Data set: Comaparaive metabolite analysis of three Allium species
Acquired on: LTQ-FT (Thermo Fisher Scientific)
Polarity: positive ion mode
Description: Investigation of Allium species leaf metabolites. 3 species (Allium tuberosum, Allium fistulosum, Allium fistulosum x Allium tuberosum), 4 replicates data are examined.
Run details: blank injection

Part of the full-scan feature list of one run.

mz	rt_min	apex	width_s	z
821.899	5.83	2.3e4	13	-
539.629	5.83	2.1e4	12	-
415.449	5.83	1.9e4	25	-
548.271	5.83	1.8e4	34	-
641.272	5.83	1.8e4	13	-
812.922	5.83	1.8e4	10	-
570.820	5.83	1.6e4	12	-
1119.731	5.83	1.6e4	37	-
811.343	5.83	1.4e4	13	-
309.986	5.83	1.4e4	6	-
609.220	5.83	1.2e4	34	-
1081.558	5.83	1.2e4	15	-
610.245	5.83	1.2e4	26	-
818.901	5.83	1.1e4	22	-
1102.739	5.83	9.8e3	28	-
810.486	5.83	9.2e3	10	3
810.282	5.83	8.8e3	32	2
309.979	5.83	6.3e3	21	-
610.317	5.85	8.7e3	21	-
1361.210	5.85	8.1e3	28	1
235.183	5.88	3.1e4	9	-
307.989	5.88	7.5e3	32	-
987.320	5.88	6.0e3	12	-
1114.520	5.90	9.1e3	70	-
313.992	5.92	2.2e4	13	-
267.948	5.92	4.2e3	12	-
269.948	5.95	1.4e4	26	-
829.876	5.95	1.3e4	12	-
1220.568	5.95	1.2e4	21	-
607.256	5.95	6.2e3	13	-
812.994	5.95	6.0e3	9	-
829.412	5.95	5.7e3	21	-
1080.526	5.95	5.3e3	15	-
1140.661	5.97	3.1e4	68	-
821.398	5.97	1.7e4	18	-
540.939	5.97	1.1e4	12	-
1101.735	5.97	1.1e4	15	-
810.246	5.97	7.5e3	6	-
818.877	5.97	4.5e3	12	-
821.410	6.00	2.6e4	31	-
547.936	6.00	2.0e4	12	-
1186.658	6.00	1.4e4	15	-
1103.673	6.00	1.1e4	25	-
811.475	6.00	8.3e3	16	-
1361.713	6.00	8.2e3	13	-
310.996	6.00	6.9e3	44	-
1140.623	6.00	6.9e3	35	-
236.179	6.00	4.3e3	15	-
814.990	6.02	1.3e4	59	-
307.997	6.05	3.4e4	15	1
1217.602	6.05	1.0e4	38	1
310.001	6.07	3.9e4	9	-
1115.022	6.07	1.2e4	38	-
310.004	6.07	1.1e4	6	-
1104.711	6.07	1.0e4	38	-
1336.883	6.07	8.5e3	9	-
811.378	6.12	3.0e4	8	-
810.820	6.12	7.3e3	14	-
541.282	6.17	1.5e4	25	-
274.004	6.20	1.3e4	35	-
182.985	6.20	8.9e3	9	-
259.050	6.23	1.9e4	15	-
199.988	6.23	1.5e4	24	-
227.983	6.26	3.3e4	27	-
445.119	6.30	1.5e4	49	-
278.985	6.30	1.4e4	9	-
389.117	6.30	4.0e3	11	-
195.087	6.33	1.4e4	7	-
182.985	6.36	1.7e4	86	-
224.007	6.36	5.8e3	20	-
266.232	6.42	5.2e4	13	-
810.891	6.42	1.3e4	15	-
667.175	6.42	9.7e3	22	-
326.048	6.42	8.5e3	18	-
294.264	6.45	2.3e4	16	-
236.164	6.45	1.8e4	15	-
480.142	6.45	6.3e3	16	-
241.074	6.48	2.1e4	50	-
381.035	6.48	1.4e4	42	-
292.017	6.48	1.2e4	35	-
287.221	6.48	1.1e4	16	-
376.042	6.51	1.7e4	54	-
610.303	6.51	7.3e3	22	-
464.129	6.54	3.0e4	63	-
195.088	6.54	2.8e4	16	-
463.136	6.54	1.0e4	20	-
391.284	6.57	2.6e4	398	-
278.985	6.57	1.9e4	29	-
152.128	6.57	1.6e4	14	-
463.116	6.60	6.8e3	16	-
376.045	6.60	5.9e3	35	-
315.093	6.63	4.2e4	24	-
223.064	6.63	1.0e4	9	-
227.974	6.63	6.4e3	18	-
332.119	6.66	3.5e4	22	-
610.183	6.66	9.0e3	22	-
481.156	6.69	3.4e4	29	-
390.111	6.69	2.9e4	38	-
407.138	6.69	2.1e4	34	-
180.159	6.69	1.0e4	13	-
